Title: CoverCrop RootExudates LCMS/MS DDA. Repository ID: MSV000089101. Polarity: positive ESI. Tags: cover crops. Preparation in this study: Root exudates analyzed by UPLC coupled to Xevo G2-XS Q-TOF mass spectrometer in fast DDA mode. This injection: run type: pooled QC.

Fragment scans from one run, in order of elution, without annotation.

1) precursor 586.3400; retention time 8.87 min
555.2482; 33
511.3987; 25
505.2545; 34
499.2804; 24
491.2888; 73
487.3183; 28
478.0829; 25
470.2736; 28
467.2527; 27
459.8049; 25
458.2912; 53
448.1320; 42
440.3563; 24
409.2126; 28
368.1768; 27
367.2655; 26
341.0721; 33
334.2465; 59
329.2484; 42
327.1777; 25
321.2215; 26
227.1752; 30
221.1377; 29
205.0857; 24
199.1714; 100
199.1633; 36
155.9841; 24
115.0785; 67

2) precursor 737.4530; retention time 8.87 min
737.4503; 100
729.0770; 3
728.8532; 2
721.1964; 2
714.8557; 2
701.3809; 5
697.2489; 3
690.3599; 2
687.8758; 3
683.7000; 3
681.1658; 2
680.3210; 3
656.3486; 3
655.3485; 3
600.8468; 3
517.3144; 3
507.2232; 3
506.7851; 3
450.7383; 2
431.3191; 3
413.2135; 2
396.2282; 2
375.1089; 3
367.1365; 3
342.2075; 2
284.1108; 3
281.1610; 3
155.1078; 6

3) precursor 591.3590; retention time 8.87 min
573.2838; 35
557.2852; 40
516.2117; 78
512.2862; 42
510.0777; 31
508.2194; 100
493.1940; 46
491.3564; 33
468.9405; 36
460.9935; 39
451.2542; 60
451.2328; 29
443.2055; 29
443.0705; 29
433.2375; 29
419.4724; 43
408.3033; 61
391.1663; 31
378.2609; 31
343.0670; 36
333.1434; 64
325.1907; 37
196.2024; 36
190.9241; 28
180.0824; 32
144.0681; 54
103.0612; 33
97.0665; 29

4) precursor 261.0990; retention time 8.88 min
246.1229; 24
246.1080; 25
245.0873; 17
244.1304; 16
243.1216; 55
243.1107; 26
233.1247; 17
229.0995; 28
228.0981; 100
220.1087; 13
205.1066; 12
202.0837; 15
201.1743; 23
167.0258; 15
165.0701; 40
161.0714; 28
145.0616; 24
131.0832; 19
129.0738; 14
129.0652; 15
128.0679; 29
123.1233; 16
115.0546; 35
115.0478; 17
105.0331; 16
91.0555; 21
91.0518; 16
81.0674; 20

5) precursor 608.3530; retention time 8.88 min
599.9251; 39
591.3470; 41
578.3345; 51
568.8829; 45
568.2797; 35
566.5436; 41
533.8080; 100
521.8671; 41
480.2947; 59
459.2229; 30
453.8414; 30
393.3345; 35
359.2236; 30
350.3250; 43
324.6739; 35
312.0474; 36
289.2723; 30
283.2090; 33
273.2086; 100
269.0289; 29
264.1253; 91
254.8746; 39
250.1143; 35
199.1701; 38
189.0501; 29
139.1165; 43
100.1146; 29
83.0492; 38

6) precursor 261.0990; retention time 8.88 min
246.1348; 15
246.1064; 13
244.1183; 13
243.1175; 50
241.1021; 11
233.1243; 8
230.1037; 10
229.1088; 15
229.0993; 13
228.1001; 100
228.0875; 27
175.1562; 10
166.0540; 9
165.0777; 19
165.0712; 24
158.0752; 13
150.0915; 14
149.1373; 11
131.1003; 26
131.0917; 19
118.9248; 9
117.0738; 14
115.0521; 33
106.0395; 11
105.0647; 9
105.0350; 27
92.0612; 9
91.0583; 20

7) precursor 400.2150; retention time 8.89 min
382.3383; 6
382.2334; 8
371.3410; 6
364.1929; 7
360.1509; 9
358.1635; 10
343.1414; 9
339.3333; 6
319.2759; 8
313.1817; 7
301.2308; 5
298.1000; 5
283.2680; 100
277.2160; 7
274.1791; 10
259.1071; 7
245.1488; 6
240.8478; 6
239.1171; 5
217.0908; 7
177.0831; 6
159.1094; 7
153.0506; 6
148.0801; 6
123.0751; 7
119.0863; 7
110.0337; 9
95.0919; 6

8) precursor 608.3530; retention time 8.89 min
576.3112; 23
567.3066; 20
562.3687; 20
530.2753; 19
519.2399; 31
511.1993; 21
509.2342; 22
506.3449; 100
463.2475; 23
457.3757; 19
447.1902; 32
421.2248; 23
420.3003; 54
415.6768; 29
394.1338; 22
381.2761; 22
352.2649; 50
329.1709; 20
328.1579; 21
327.1767; 35
317.0926; 57
308.2315; 25
295.1660; 18
287.2086; 35
195.1162; 18
168.1387; 20
136.9256; 35
118.0907; 22

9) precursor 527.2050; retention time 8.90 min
527.2007; 39
525.3452; 70
510.2662; 51
509.3770; 52
477.9906; 44
448.2449; 44
446.1261; 48
423.2026; 100
396.2751; 39
393.2788; 51
387.2097; 43
371.7924; 38
367.1445; 44
331.2417; 44
315.1954; 36
305.1066; 51
301.2104; 62
301.1913; 36
284.2379; 36
214.0493; 49
210.1438; 39
207.1043; 44
201.8922; 90
197.0943; 46
187.1549; 57
137.0867; 56
100.1119; 39
71.0759; 38

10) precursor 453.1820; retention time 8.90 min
435.3274; 34
434.4038; 32
433.2473; 39
418.2192; 35
412.2180; 32
412.0975; 59
398.3409; 31
394.1590; 58
391.3029; 31
391.1917; 100
383.3056; 88
372.1629; 53
341.2214; 39
335.1963; 42
328.1245; 85
323.0310; 32
322.2341; 32
317.1448; 42
289.1969; 31
279.7740; 45
267.0380; 34
243.1867; 32
233.0722; 30
217.1591; 30
199.1716; 51
199.0644; 30
139.9930; 31
129.0613; 36

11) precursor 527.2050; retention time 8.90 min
509.3070; 43
504.8748; 32
499.3833; 54
487.2918; 31
485.3191; 37
429.9814; 38
429.3845; 75
409.1250; 35
381.0324; 29
367.7060; 31
365.2886; 41
359.9241; 32
358.2418; 28
353.0811; 35
336.1831; 35
329.2891; 31
328.7125; 29
308.8587; 62
283.2471; 68
239.1047; 100
228.2383; 31
213.1133; 29
179.1458; 32
142.0858; 28
138.1239; 28
133.0851; 34
117.1082; 40
103.0793; 41

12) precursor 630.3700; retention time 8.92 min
621.3783; 41
613.4928; 25
591.7572; 20
572.3246; 25
566.3503; 46
539.4282; 29
530.6540; 21
524.3616; 20
521.5819; 55
511.2418; 21
493.3426; 50
466.2970; 25
459.9185; 33
447.2628; 23
441.1580; 39
438.0559; 22
420.2555; 31
381.1781; 22
368.1650; 48
350.1863; 100
338.2835; 25
285.1445; 31
265.1065; 20
183.0583; 40
140.0679; 35
133.0881; 60
132.0689; 25
89.0576; 20

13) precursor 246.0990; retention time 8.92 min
232.1200; 15
231.1215; 18
231.1041; 55
229.1011; 17
204.0952; 9
198.1311; 8
186.1325; 8
177.0374; 7
172.1143; 11
165.0355; 15
163.0759; 7
156.0966; 8
155.0803; 9
148.0877; 26
147.9904; 11
144.0922; 7
142.0631; 8
133.0615; 7
131.0926; 7
130.0694; 7
128.0611; 7
124.0912; 100
124.0823; 26
117.0654; 7
83.0595; 8
81.0704; 9
77.0355; 14

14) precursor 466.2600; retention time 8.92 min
458.9483; 39
448.2913; 34
438.2530; 39
435.2209; 71
429.2737; 68
409.2484; 44
382.8178; 49
368.1711; 41
366.2851; 34
357.1699; 34
339.1064; 58
334.1317; 63
325.2874; 71
322.1038; 32
311.1880; 41
297.1877; 100
295.1027; 34
292.2197; 34
281.0885; 36
277.1745; 32
265.2448; 34
226.1891; 83
225.1301; 36
215.0818; 47
195.1210; 34
142.0305; 78
133.1016; 32
127.0790; 34

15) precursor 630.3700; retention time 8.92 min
608.6373; 30
593.2593; 33
591.3139; 25
590.3331; 45
589.2877; 27
584.2601; 27
569.3217; 26
560.8387; 53
556.3392; 34
546.2892; 24
512.2596; 39
484.1445; 26
476.1298; 27
450.2412; 26
416.1202; 24
406.2737; 24
391.1480; 27
387.1302; 25
366.2369; 28
308.0863; 51
289.1587; 100
265.1110; 26
256.8590; 24
236.1339; 24
199.1667; 38
196.1283; 27
177.1140; 24
133.0821; 61

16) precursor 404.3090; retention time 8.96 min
361.3117; 3
358.2319; 4
346.2334; 3
323.1696; 3
318.1284; 4
317.2508; 5
315.2223; 3
305.2133; 8
305.1482; 3
285.2682; 4
284.2696; 34
283.2625; 100
265.1576; 3
265.1482; 4
262.1897; 4
260.1983; 4
243.9004; 7
243.0686; 5
238.1814; 4
219.1100; 3
217.1051; 4
211.1139; 4
211.1019; 4
188.1103; 3
186.0190; 6
173.0844; 5
157.0937; 4
155.9717; 4

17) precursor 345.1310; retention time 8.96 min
343.2079; 34
323.0935; 30
311.1390; 97
305.1993; 34
304.2249; 66
304.1939; 100
289.1687; 50
273.2475; 27
264.0726; 27
259.2459; 36
259.1769; 30
247.1072; 49
240.1873; 29
232.1423; 29
224.0406; 29
203.1736; 74
199.0523; 29
184.1189; 27
182.1623; 37
182.0150; 27
164.9296; 29
148.0832; 33
146.1012; 30
129.0399; 51
119.0850; 56
100.1116; 34
97.0658; 27
78.9813; 30

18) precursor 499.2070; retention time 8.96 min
490.7933; 85
477.2580; 37
458.3028; 48
455.2504; 42
439.1600; 32
425.2186; 49
418.9115; 37
418.2100; 78
415.2642; 38
390.9212; 71
375.1588; 100
364.2899; 34
357.1694; 94
336.1985; 40
317.1521; 62
306.2380; 32
302.2505; 34
286.2212; 69
285.2506; 100
266.0594; 46
247.1502; 32
225.1809; 43
221.0495; 40
215.0520; 77
198.1550; 46
197.1282; 38
185.0770; 32
114.0608; 43

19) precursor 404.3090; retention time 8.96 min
387.2863; 5
387.1291; 4
386.3071; 4
363.2313; 3
363.1938; 8
347.2254; 6
346.3160; 4
323.1698; 13
323.1605; 14
319.1070; 4
307.1024; 5
284.2762; 4
283.2679; 100
277.2099; 4
263.1298; 5
261.0461; 6
239.2408; 4
238.2576; 4
234.1408; 7
233.2321; 3
222.1277; 4
215.0595; 4
201.9934; 3
137.1391; 7
114.0599; 10
100.1150; 4
85.0650; 5
83.0875; 6

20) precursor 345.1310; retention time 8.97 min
305.1902; 100
304.2184; 56
282.1468; 33
279.2046; 53
265.1492; 28
263.2537; 28
263.1978; 27
245.0516; 26
227.1704; 29
225.0831; 28
221.8803; 26
219.0717; 25
216.8646; 32
205.1861; 34
193.1042; 34
179.0858; 24
176.8893; 24
173.0921; 56
153.0731; 33
152.0573; 31
149.1174; 38
149.0802; 28
138.9974; 27
129.0669; 26
109.0724; 24
98.0944; 33
91.0514; 29
81.0716; 39

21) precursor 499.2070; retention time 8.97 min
488.6668; 41
481.2954; 41
481.2791; 100
481.2213; 91
463.2808; 33
459.2747; 30
459.2367; 46
453.1748; 30
439.1715; 39
418.2005; 30
416.3323; 30
409.2303; 27
376.1916; 30
375.7526; 27
368.2182; 30
343.1789; 30
327.9145; 32
318.2779; 32
293.1734; 26
249.1338; 34
244.8687; 32
231.1431; 27
221.1637; 34
215.0530; 47
210.1497; 30
199.1672; 33
194.0807; 27
161.0570; 31

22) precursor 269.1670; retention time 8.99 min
269.1660; 12
241.1038; 10
240.1373; 8
240.0726; 10
228.1516; 13
228.1397; 29
228.0719; 8
227.0603; 8
226.1261; 9
222.1283; 9
219.2097; 10
217.1983; 11
214.1259; 96
213.1242; 9
210.1337; 9
200.1116; 100
199.1361; 10
198.1383; 10
187.0447; 14
185.1208; 11
182.1015; 11
178.0778; 10
171.0875; 19
165.1382; 14
123.1148; 11
109.1022; 53
95.0841; 10
93.0759; 13

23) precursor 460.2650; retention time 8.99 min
460.2603; 33
425.3412; 69
419.2183; 37
407.3835; 34
403.2411; 51
388.2214; 57
384.2836; 46
379.1789; 66
378.1850; 37
378.1655; 100
367.1585; 64
362.2936; 31
337.1157; 99
327.2109; 64
304.2069; 55
297.2090; 63
293.1845; 61
288.8870; 60
281.1082; 34
280.1465; 43
274.1764; 43
271.2007; 36
265.1792; 57
227.1865; 31
211.1188; 46
194.1548; 34
161.1343; 30
135.1149; 39

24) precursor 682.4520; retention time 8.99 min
664.4087; 29
662.3641; 29
639.2910; 27
627.1780; 26
616.2159; 35
602.8293; 26
601.9983; 49
600.9394; 46
594.1561; 27
581.0137; 27
569.3339; 44
568.4318; 36
568.2886; 26
559.0988; 75
479.0699; 25
468.1369; 29
437.1387; 29
430.2198; 62
417.0478; 31
381.1402; 25
342.9474; 43
305.0886; 26
282.1647; 31
271.1289; 30
258.1454; 51
225.1542; 27
137.0960; 100
99.9844; 25

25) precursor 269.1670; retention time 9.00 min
241.0926; 11
240.1388; 15
228.1546; 12
228.1329; 21
223.1414; 11
222.1279; 10
219.2137; 18
214.1279; 100
211.1051; 12
201.1249; 11
200.1124; 65
200.0997; 12
198.1279; 22
186.1340; 15
178.0757; 21
172.1089; 17
162.0625; 15
149.1316; 16
137.1341; 21
111.0844; 13
109.0788; 13
105.0441; 13
103.0623; 17
97.0687; 11
95.0867; 30
93.0725; 13
91.0607; 22
81.0682; 15

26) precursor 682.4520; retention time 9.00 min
673.3596; 48
654.4673; 100
624.3322; 43
624.2921; 48
619.0224; 60
600.9655; 50
582.1147; 62
568.8580; 45
539.9952; 43
527.3220; 55
527.2314; 86
523.1615; 43
518.3481; 76
515.2318; 55
507.3225; 45
410.2999; 57
405.8477; 45
382.1401; 50
379.1006; 48
352.1502; 71
314.1208; 43
279.1035; 91
251.1445; 60
219.0633; 95
190.1220; 45

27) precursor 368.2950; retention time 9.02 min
368.3001; 9
350.3061; 13
333.2780; 6
329.1639; 4
328.1748; 10
328.1556; 28
327.2687; 6
327.1742; 24
327.1578; 100
308.1477; 4
287.2556; 7
286.2603; 31
286.2463; 13
231.1042; 7
227.0979; 9
226.2499; 4
226.1022; 13
225.2441; 4
191.1065; 5
189.1210; 4
179.0679; 6
167.0630; 5
157.0042; 5
146.0096; 5
142.1590; 4
141.9569; 4
107.0774; 6
84.9578; 4

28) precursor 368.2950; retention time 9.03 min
334.2194; 4
328.1589; 27
327.1815; 15
327.1566; 100
287.2608; 14
287.0967; 9
287.0894; 4
286.2757; 4
286.2546; 31
286.2237; 4
267.9166; 4
249.1830; 4
249.1523; 4
239.1079; 4
232.0612; 5
202.1410; 9
193.1640; 4
189.1284; 4
180.0293; 6
175.1195; 13
171.1156; 6
166.0536; 5
150.0642; 4
137.0563; 9
130.0759; 4
125.0242; 5
118.0689; 5
81.0692; 4

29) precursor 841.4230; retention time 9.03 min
841.4184; 100
833.8301; 2
802.4320; 2
797.0145; 2
796.0520; 2
778.2351; 2
758.9850; 2
749.9652; 2
741.6536; 3
728.3392; 2
712.7614; 2
710.4059; 2
681.5864; 2
672.2784; 3
668.6251; 4
589.7233; 3
579.3087; 2
577.3508; 2
575.1738; 2
556.7928; 2
505.7460; 4
422.3383; 2
421.3560; 3
396.1948; 2
396.1800; 2
382.2952; 3
347.1781; 3
207.0671; 2

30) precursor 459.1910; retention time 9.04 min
418.2855; 40
414.2598; 35
396.3112; 38
378.2986; 38
378.1917; 35
377.3358; 100
377.1842; 38
377.1327; 48
376.1868; 53
376.1752; 40
364.7727; 49
360.1400; 51
347.0372; 40
336.1552; 70
324.2370; 33
313.7261; 40
309.9648; 46
309.2327; 37
290.8426; 43
283.1903; 40
279.1639; 70
249.9239; 41
231.1381; 38
215.0720; 38
208.9167; 73
199.1398; 38
145.1077; 46
133.0685; 33

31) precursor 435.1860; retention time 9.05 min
322.1477; 10
321.1440; 100
252.1799; 1
247.0719; 1
221.0557; 14
204.0493; 1
203.0595; 2
203.0468; 9
146.9819; 30
115.0764; 12

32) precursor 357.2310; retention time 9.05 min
340.3007; 13
339.1715; 16
317.2044; 60
317.1796; 16
300.0956; 12
297.1591; 27
261.1472; 17
251.8329; 12
233.1498; 19
221.2221; 15
219.1381; 100
206.1636; 32
205.1582; 60
203.1934; 16
202.0564; 12
191.1494; 25
191.1366; 18
187.1123; 20
180.1756; 20
173.1282; 30
162.0592; 19
148.0768; 13
147.1188; 16
135.0798; 14
131.0852; 11
125.0712; 14
119.0826; 17
105.0385; 17

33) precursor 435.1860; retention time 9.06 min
367.1528; 2
322.1596; 2
322.1483; 5
321.1439; 100
221.0552; 12
203.0455; 7
146.9827; 26
115.0841; 2
115.0760; 10

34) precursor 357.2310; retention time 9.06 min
328.1798; 15
311.2327; 16
279.1504; 14
276.9106; 21
275.1523; 17
261.1625; 33
258.0797; 21
243.1330; 13
235.1565; 13
234.1619; 20
221.2068; 15
220.1409; 42
219.1452; 70
219.1298; 32
205.1685; 46
205.1539; 51
203.1203; 14
201.1239; 21
196.0860; 20
191.1454; 100
182.0664; 13
159.0754; 15
149.1031; 21
147.0078; 13
136.1284; 17
105.0727; 30
102.0533; 13
60.0469; 15

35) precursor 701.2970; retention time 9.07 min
701.3058; 100
697.1202; 7
690.3344; 8
685.3170; 13
684.3334; 13
680.9302; 7
673.0062; 7
653.2766; 9
643.9805; 7
619.3767; 9
617.1689; 6
603.0592; 6
512.5942; 22
480.8106; 9
452.1371; 6
435.0645; 7
391.2577; 19
383.1416; 8
368.1422; 11
367.1622; 63
367.1506; 45
362.1301; 12
357.1605; 19
357.1442; 7
325.1955; 14
255.0817; 7
213.1141; 8
173.0987; 14

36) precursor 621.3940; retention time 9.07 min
603.3755; 30
603.3484; 28
580.1666; 26
577.3843; 28
571.7751; 27
561.3729; 100
560.2823; 24
546.3416; 26
543.3168; 25
512.2744; 30
500.2604; 28
499.0871; 24
494.9881; 26
494.2707; 28
389.2576; 26
367.0608; 31
363.9753; 24
358.1307; 25
287.1558; 30
281.1230; 70
278.0712; 37
273.1392; 47
253.1258; 26
215.0972; 40
196.1009; 31
182.0012; 37
157.0681; 37
84.0489; 26

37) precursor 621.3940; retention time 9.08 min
621.3914; 100
606.8105; 11
604.4005; 22
591.8101; 35
581.3170; 12
580.3071; 17
572.6403; 13
555.2421; 26
525.4523; 15
512.3021; 11
509.2641; 11
492.2198; 13
448.6860; 11
440.2073; 11
420.2279; 17
413.1198; 12
379.7952; 13
379.2173; 20
368.1490; 16
366.7037; 21
366.2341; 17
343.2278; 11
301.0793; 10
265.1051; 14
211.0964; 12
195.0960; 11
177.1189; 11
172.1053; 17

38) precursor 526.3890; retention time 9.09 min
491.4149; 27
490.3987; 20
485.2622; 21
445.3469; 30
444.3415; 58
444.3189; 25
408.3025; 18
384.3097; 17
364.1361; 39
362.2294; 14
355.1872; 15
352.2963; 20
316.2129; 40
285.2451; 85
283.2253; 15
238.1183; 18
236.1680; 14
234.1428; 14
234.1306; 18
224.1733; 16
198.1177; 22
188.1358; 16
167.1219; 23
142.0934; 69
142.0849; 53
124.0802; 56
124.0733; 100
81.0718; 24

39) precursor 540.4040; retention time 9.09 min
540.3979; 65
523.3830; 24
496.3893; 49
461.2324; 29
458.3427; 45
452.2436; 29
424.7138; 26
422.3278; 25
419.1341; 33
391.2057; 23
367.2066; 24
367.1591; 42
367.1452; 24
340.3460; 31
294.2205; 43
286.2617; 70
285.2472; 100
285.2367; 76
217.1694; 42
212.1350; 98
211.1331; 22
197.1989; 39
166.0862; 26
156.1109; 62
156.1011; 44
156.0949; 49
97.0981; 30
71.0859; 28

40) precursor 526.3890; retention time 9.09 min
509.4429; 11
494.8547; 13
485.3318; 12
483.2872; 14
444.3350; 72
444.3154; 35
435.3742; 14
409.3123; 16
395.2312; 20
367.1482; 18
352.2933; 10
334.1700; 42
316.2258; 30
285.2446; 71
285.2329; 37
280.1962; 21
234.1424; 30
234.1317; 32
198.1176; 14
187.1572; 11
180.1769; 19
142.0861; 100
139.0770; 12
138.0722; 14
126.0624; 15
124.0864; 21
124.0789; 80
124.0709; 37

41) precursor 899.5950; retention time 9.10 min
899.5879; 100
870.4849; 2
859.8381; 2
859.1978; 3
859.1403; 2
809.5212; 2
770.5923; 2
769.5174; 2
758.4394; 2
757.3325; 2
750.5984; 4
717.9671; 1
694.1727; 2
681.6838; 2
675.4287; 2
669.8676; 2
645.6262; 2
630.4448; 2
628.6895; 2
624.5629; 2
621.2040; 1
587.4066; 1
499.1294; 2
478.2021; 3
467.2209; 2
466.2865; 1
379.1855; 1
232.0753; 1

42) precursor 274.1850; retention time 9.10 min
260.1397; 47
259.1089; 47
235.1759; 69
231.0971; 47
215.1421; 49
200.1154; 56
186.1455; 64
173.1270; 69
172.1176; 91
171.1261; 76
158.1551; 53
152.0034; 47
149.1289; 44
149.0865; 69
144.0930; 49
142.0757; 49
137.0536; 60
136.0796; 73
132.0868; 49
131.0676; 58
130.0727; 96
110.9813; 100
105.0703; 47
100.9913; 62
99.0258; 44
97.0640; 53
81.0405; 62
77.0408; 89

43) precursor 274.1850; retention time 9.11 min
257.2638; 62
245.1566; 100
233.1609; 64
228.1133; 90
219.0985; 90
214.9805; 49
204.1344; 62
174.0888; 62
173.0685; 49
172.1250; 67
168.0763; 67
166.1268; 51
158.1040; 54
158.0750; 51
149.1046; 74
148.0714; 49
147.0855; 62
145.1083; 69
144.0971; 51
129.0695; 54
129.0633; 49
118.0849; 56
115.0540; 51
106.9547; 56
105.0270; 54
97.0325; 62
95.0822; 56
67.0498; 92

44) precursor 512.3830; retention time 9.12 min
503.8415; 56
497.5573; 73
494.4163; 78
477.2672; 96
456.2126; 87
430.3277; 98
413.3102; 58
412.0647; 44
403.3133; 53
394.1090; 60
371.8071; 49
352.3039; 62
351.1123; 60
346.1635; 78
343.0949; 60
339.3444; 76
339.2849; 100
325.2887; 56
305.0939; 56
298.0101; 49
297.0832; 87
284.1951; 62
236.1941; 62
188.0933; 58
123.0788; 76
115.0734; 91
114.0586; 73
114.0483; 44

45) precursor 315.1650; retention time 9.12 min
301.2895; 53
297.0876; 35
288.2030; 49
287.2015; 82
287.0768; 39
275.2014; 29
269.0582; 33
260.2343; 29
260.2087; 100
240.1519; 50
232.1672; 31
227.1420; 39
219.1118; 36
216.0994; 28
209.1373; 54
203.1096; 29
187.1098; 28
181.0978; 31
181.0519; 60
173.0935; 56
162.0574; 36
159.0819; 28
158.8376; 28
136.9333; 28
134.0711; 38
116.0915; 44
109.1074; 28
108.0783; 33

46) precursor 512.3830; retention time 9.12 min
495.3564; 31
495.3247; 31
491.2698; 44
483.3121; 38
480.7948; 31
477.2557; 46
475.3166; 34
471.1920; 37
450.1826; 32
437.2386; 31
414.3394; 38
396.1429; 35
387.2661; 32
377.1998; 32
374.1010; 34
338.2733; 66
323.1157; 31
320.1422; 34
308.1883; 35
300.2715; 34
299.2614; 91
288.1883; 100
274.1994; 37
257.1859; 29
245.1912; 68
173.0698; 29
159.1175; 34
88.0784; 32

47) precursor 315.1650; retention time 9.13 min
299.1583; 33
298.2295; 32
282.0565; 25
276.2319; 17
275.2118; 100
274.2122; 18
272.1758; 22
255.1284; 17
237.1242; 17
232.1128; 25
231.1364; 33
202.0904; 19
196.0448; 20
173.1345; 20
173.1031; 23
169.1017; 37
160.0868; 20
147.1197; 54
145.1035; 23
136.1162; 31
134.0787; 21
133.0969; 19
133.0442; 24
119.0916; 37
99.0374; 17
96.9997; 23
93.0743; 47
87.0508; 62

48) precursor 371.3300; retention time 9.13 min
355.3572; 6
354.3487; 19
354.3303; 7
354.3172; 10
353.2562; 4
324.0917; 4
311.3114; 22
310.3125; 100
310.2882; 6
289.1563; 6
286.1573; 7
265.1752; 4
229.1260; 5
220.1456; 7
219.1404; 20
205.1335; 13
192.1059; 4
191.1461; 11
178.0921; 8
173.1327; 4
145.1106; 5
135.1244; 8
129.1063; 5
123.0801; 5
123.0489; 4
112.1080; 4
112.0786; 6
111.0394; 5

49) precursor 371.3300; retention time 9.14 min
354.3451; 8
328.2468; 6
316.2082; 6
311.3140; 26
311.2180; 7
310.3112; 100
306.2980; 10
301.1633; 6
273.1444; 6
273.1220; 9
273.0949; 6
273.0858; 10
253.1994; 8
249.0539; 9
228.9735; 7
219.1554; 17
206.0904; 6
203.1922; 9
198.1084; 8
191.1409; 21
181.1086; 6
181.0902; 7
163.1194; 6
158.1195; 6
157.0613; 6
145.1022; 9
136.0566; 7
119.0509; 8

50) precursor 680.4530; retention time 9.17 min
680.4626; 100
663.3382; 3
659.7628; 3
645.4447; 3
639.3596; 3
618.8372; 13
616.8069; 2
610.0772; 3
602.3773; 4
602.1672; 3
598.2323; 3
579.3168; 5
558.3835; 3
555.1034; 5
551.6359; 3
530.6873; 2
518.3066; 3
460.2171; 3
423.3244; 3
361.1661; 3
357.1452; 3
352.1821; 3
350.1049; 3
292.0469; 3
267.1155; 4
152.0521; 3
125.0292; 3
112.1218; 5

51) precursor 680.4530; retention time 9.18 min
663.4031; 23
662.4808; 21
662.4307; 48
662.3226; 30
652.3871; 25
637.3925; 27
632.3716; 39
613.2242; 23
606.3458; 25
598.6553; 31
535.3105; 44
535.2797; 29
510.2002; 25
479.9771; 100
474.1215; 21
460.6548; 32
449.1971; 33
443.1915; 22
440.1145; 31
425.9175; 25
416.1750; 28
374.3211; 38
367.1548; 27
333.2132; 22
301.1906; 21
301.0681; 31
267.8250; 29
234.1482; 24
